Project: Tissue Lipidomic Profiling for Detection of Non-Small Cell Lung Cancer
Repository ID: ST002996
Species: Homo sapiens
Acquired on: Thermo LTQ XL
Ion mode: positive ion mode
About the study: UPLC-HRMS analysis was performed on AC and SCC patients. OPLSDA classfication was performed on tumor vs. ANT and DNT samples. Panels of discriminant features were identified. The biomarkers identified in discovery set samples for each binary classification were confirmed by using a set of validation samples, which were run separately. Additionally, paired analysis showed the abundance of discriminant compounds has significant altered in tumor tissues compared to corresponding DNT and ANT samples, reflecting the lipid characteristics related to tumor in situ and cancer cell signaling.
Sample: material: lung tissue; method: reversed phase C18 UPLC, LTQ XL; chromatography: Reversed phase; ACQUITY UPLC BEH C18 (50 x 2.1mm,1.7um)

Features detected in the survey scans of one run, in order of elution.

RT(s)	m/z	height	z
1029	122.1253	8.6e4	-
1029	171.1506	6.2e3	-
1029	199.1387	6.0e3	-
1029	149.0228	5.3e3	-
1029	974.8136	4.9e3	1
1029	70.9349	4.7e3	-
1029	205.0742	3.8e3	-
1029	163.1322	3.5e3	-
1029	834.7507	3.2e3	-
1029	809.7366	2.9e3	-
1029	197.0263	2.1e3	-
1029	204.1231	2.1e3	-
1030	808.7342	6.6e3	1
1030	281.1651	2.7e3	-
1030	174.9376	2.3e3	-
1030	199.1310	1.9e3	-
1030	755.3466	1.8e3	-
1030	53.5297	1.7e3	-
1031	903.7493	3.3e3	-
1031	277.9095	2.2e3	-
1031	444.4031	1.8e3	-
1032	144.1012	4.3e3	-
1032	199.1341	3.2e3	-
1032	241.1433	2.4e3	-
1033	898.7836	4.5e4	1
1033	877.7220	3.7e3	1
1033	362.9243	2.9e3	-
1033	187.1277	2.4e3	-
1033	107.9662	2.3e3	-
1034	872.7676	4.0e4	1
1034	136.0620	6.8e3	-
1034	329.2873	3.9e3	-
1034	180.1013	3.1e3	-
1034	230.1744	2.8e3	-
1034	176.0914	2.6e3	-
1034	68.7546	2.4e3	-
1034	788.8357	2.2e3	-
1035	716.6322	3.3e4	1
1035	369.3500	8.2e3	-
1035	242.1771	5.2e3	-
1035	618.7889	3.7e3	-
1035	170.0671	3.6e3	-
1035	197.2912	3.3e3	-
1036	834.7619	3.2e3	-
1036	122.0804	2.5e3	-
1037	79.0206	6.0e4	-
1037	338.3450	9.5e3	-
1037	950.8137	8.6e3	-
1037	442.3981	4.8e3	-
1037	432.2352	4.0e3	-
1037	123.1260	2.8e3	-
1038	69.0441	4.7e4	-
1038	88.1114	1.1e4	-
1038	827.7051	8.8e3	1
1038	796.7339	8.6e3	1
1038	282.2781	7.2e3	-
1038	430.9110	5.5e3	-
1038	290.1992	5.2e3	-
1038	72.0802	3.2e3	-
1038	190.1068	3.0e3	-
1038	188.1277	2.4e3	-
1038	336.3255	2.2e3	-
1039	900.7983	3.4e4	1
1039	924.7976	2.6e4	1
1039	853.7207	1.1e4	1
1039	796.7431	1.0e4	1
1039	879.7382	9.0e3	-
1039	951.8168	8.9e3	-
1039	429.7261	6.0e3	-
1039	827.7194	5.3e3	-
1039	279.1523	4.8e3	-
1039	382.3309	3.0e3	-
1039	315.7180	3.0e3	-
1039	796.5630	2.8e3	-
1039	188.1289	2.7e3	-
1039	69.6363	2.7e3	-
1039	442.4045	2.3e3	-
1039	88.5076	2.0e3	-
1039	153.1014	1.9e3	-
1040	384.3573	1.1e4	-
1040	966.8788	5.5e3	-
1040	279.1649	5.4e3	-
1040	1229.7630	3.7e3	-
1040	186.1480	3.1e3	-
1040	53.5302	2.8e3	-
1040	158.1169	2.6e3	-
1040	68.7560	2.5e3	-
1041	205.0864	2.7e4	-
1041	199.1429	1.2e4	-
1041	976.8283	7.1e3	1
1041	452.3818	6.7e3	-
1041	236.1144	5.8e3	-
1041	618.8035	4.6e3	-
1041	246.2427	3.4e3	-
1041	121.1316	3.3e3	-
1041	231.1175	3.1e3	-
1041	339.3475	2.9e3	-
1042	124.0943	7.4e3	-
1042	880.7406	6.2e3	-
1042	854.7379	4.8e3	-
